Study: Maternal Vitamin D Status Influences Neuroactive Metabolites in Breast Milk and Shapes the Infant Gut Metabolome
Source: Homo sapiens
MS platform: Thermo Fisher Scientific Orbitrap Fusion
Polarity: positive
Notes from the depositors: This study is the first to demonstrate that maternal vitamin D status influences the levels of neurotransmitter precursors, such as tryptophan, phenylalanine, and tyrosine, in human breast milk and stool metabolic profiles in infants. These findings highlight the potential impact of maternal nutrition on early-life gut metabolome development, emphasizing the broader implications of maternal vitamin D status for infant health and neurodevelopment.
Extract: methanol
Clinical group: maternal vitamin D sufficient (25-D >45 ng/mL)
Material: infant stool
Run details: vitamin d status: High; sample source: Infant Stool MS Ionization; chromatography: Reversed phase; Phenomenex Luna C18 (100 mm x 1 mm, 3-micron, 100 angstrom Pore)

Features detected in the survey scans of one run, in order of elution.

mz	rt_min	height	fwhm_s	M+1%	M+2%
186.961	35.98	2.3e4	43	-	-
115.964	35.99	1.3e5	9	-	-
158.957	35.99	2.2e4	11	-	-
372.304	35.99	1.9e4	6	-	-
304.891	36.02	7.0e4	68	-	-
275.889	36.02	2.6e4	79	-	-
242.011	36.03	1.9e4	79	-	-
217.957	36.03	1.8e4	2	-	-
141.983	36.04	8.0e4	42	-	-
159.965	36.07	8.2e4	87	-	-
516.237	36.07	6.1e4	96	-	-
187.960	36.08	1.3e5	93	-	-
227.983	36.08	1.2e5	87	-	-
159.962	36.08	6.4e4	84	-	-
155.975	36.08	3.1e4	108	-	-
171.993	36.09	8.7e4	104	-	-
159.969	36.10	7.6e4	46	-	-
156.991	36.11	1.3e5	3	-	-
232.980	36.11	4.7e4	77	-	-
127.967	36.11	3.6e4	78	-	-
115.964	36.13	1.3e5	11	-	-
158.957	36.15	1.9e4	12	-	-
156.991	36.17	1.3e5	7	-	-
126.956	36.18	4.7e4	95	-	-
129.055	36.19	1.4e5	7	-	-
174.977	36.21	2.0e4	86	-	-
187.957	36.23	6.7e4	92	-	-
217.957	36.23	2.1e4	7	-	-
170.978	36.24	2.4e4	67	-	-
165.983	36.26	4.8e4	33	-	-
371.366	36.27	2.0e4	5	-	-
294.863	36.29	4.4e4	74	-	-
129.055	36.29	1.4e5	4	-	-
156.991	36.29	1.2e5	8	-	-
148.977	36.29	8.0e4	127	-	-
204.967	36.30	1.3e5	121	-	-
517.241	36.30	2.0e4	81	-	-
130.966	36.31	1.1e5	108	-	-
129.055	36.33	1.4e5	2	-	-
217.957	36.34	2.0e4	8	-	-
115.964	36.37	1.2e5	6	-	-
156.991	36.42	1.1e5	10	-	-
371.264	36.44	1.9e4	7	-	-
115.964	36.45	1.1e5	3	-	-
217.957	36.46	2.1e4	12	-	-
115.964	36.58	1.0e5	7	-	-
156.991	36.58	8.7e4	4	-	-
371.329	36.61	8.7e4	13	-	-
199.975	36.62	5.4e4	43	-	-
293.855	36.63	4.9e4	71	-	-
371.329	36.64	1.1e5	7	-	-
156.991	36.64	8.2e4	41	-	-
203.971	36.68	3.4e4	40	-	-
201.976	36.70	8.2e4	31	-	-
186.961	36.72	2.1e4	26	-	-
372.303	36.73	1.9e4	11	-	-
371.329	36.75	8.8e4	8	-	-
131.930	36.75	3.5e4	53	-	-
149.940	36.75	3.0e4	41	-	-
324.853	36.76	2.3e4	18	-	-
284.834	36.77	3.8e4	27	-	-
302.800	36.77	2.8e4	11	-	-
304.797	36.78	3.0e4	10	-	-
337.795	36.78	2.8e4	8	-	-
286.831	36.79	2.8e4	29	-	-
335.798	36.79	2.0e4	9	-	-
176.927	36.80	3.6e4	22	-	-
115.964	36.90	9.1e4	10	-	-
115.964	36.94	9.6e4	2	-	-
115.964	36.98	9.0e4	7	-	-
203.971	36.98	7.1e4	16	-	-
371.300	36.98	6.9e4	11	-	-
275.889	37.01	5.0e4	12	-	-
176.959	37.01	2.7e4	12	-	-
175.952	37.03	1.9e4	10	-	-
220.937	37.03	1.8e4	9	-	-
320.874	37.03	5.1e4	10	-	-
203.946	37.03	2.3e4	12	-	-
158.949	37.05	3.2e4	13	-	-
371.334	37.05	2.8e4	6	-	-
371.329	37.07	7.1e4	8	-	-
165.983	37.10	2.0e4	22	-	-
115.964	37.11	8.7e4	3	-	-
115.964	37.17	9.3e4	4	-	-
129.055	37.18	1.4e5	4	-	-
372.304	37.21	2.1e4	19	-	-
115.964	37.21	1.0e5	4	-	-
371.330	37.22	7.0e4	5	-	-
141.983	37.32	3.9e4	10	-	-
129.055	37.33	1.4e5	5	-	-
129.055	37.38	1.3e5	3	-	-
115.964	37.39	9.9e4	16	-	-
371.344	37.39	1.9e4	6	-	-
371.329	37.40	6.4e4	7	-	-
129.055	37.41	1.4e5	2	-	-
371.301	37.45	5.6e4	2	31	-
165.983	37.46	1.8e4	31	-	-
129.055	37.53	1.3e5	3	-	-
371.329	37.55	8.4e4	9	-	-
129.055	37.57	1.3e5	4	-	-
371.331	37.61	7.3e4	4	-	-
129.055	37.63	1.3e5	2	-	-
371.292	37.63	1.9e4	6	-	-
371.300	37.66	6.8e4	9	26	-
129.055	37.67	1.3e5	2	-	-
115.964	37.69	9.6e4	17	-	-
129.055	37.75	1.3e5	3	-	-
371.301	37.75	5.9e4	6	26	-
129.055	37.80	1.3e5	6	-	-
371.336	37.80	2.6e4	9	-	-
371.300	37.85	5.8e4	5	-	-
371.329	37.86	6.3e4	9	-	-
371.367	37.86	1.8e4	6	-	-
129.055	37.88	1.3e5	4	-	-
371.297	37.88	3.3e4	5	-	-
371.300	37.94	7.7e4	4	28	-
129.055	37.95	1.3e5	5	-	-
371.329	38.00	6.7e4	10	-	-
372.304	38.01	2.2e4	7	-	-
129.055	38.02	1.3e5	12	-	-
371.300	38.06	6.4e4	9	-	-
115.964	38.15	9.2e4	30	-	-
371.329	38.20	6.7e4	11	-	-
371.300	38.25	6.2e4	7	27	-
371.329	38.29	6.5e4	13	-	-
371.301	38.38	7.2e4	11	25	-
129.055	38.39	1.3e5	12	-	-
115.964	38.41	8.9e4	9	-	-
371.332	38.42	5.9e4	3	-	-
371.329	38.50	6.5e4	6	-	-
129.055	38.62	1.3e5	7	-	-
371.343	38.66	1.8e4	6	-	-
129.055	38.69	1.2e5	3	-	-
115.964	38.74	9.5e4	41	-	-
371.301	38.77	5.8e4	11	-	-
129.055	38.78	1.2e5	7	-	-
371.331	38.81	6.6e4	2	-	-
371.329	38.82	6.5e4	20	-	-
129.055	38.84	1.3e5	5	-	-
129.055	38.91	1.2e5	2	-	-
371.300	38.93	6.3e4	2	25	-
129.055	38.95	1.2e5	2	-	-
371.300	38.99	6.0e4	5	28	-
371.337	39.01	2.8e4	11	-	-
129.055	39.05	1.2e5	7	-	-
371.300	39.05	5.7e4	2	-	-
371.300	39.17	6.6e4	7	25	-
371.300	39.20	6.9e4	3	-	-
371.329	39.30	6.6e4	5	-	-
371.300	39.32	5.7e4	2	-	-
371.296	39.33	2.9e4	3	-	-
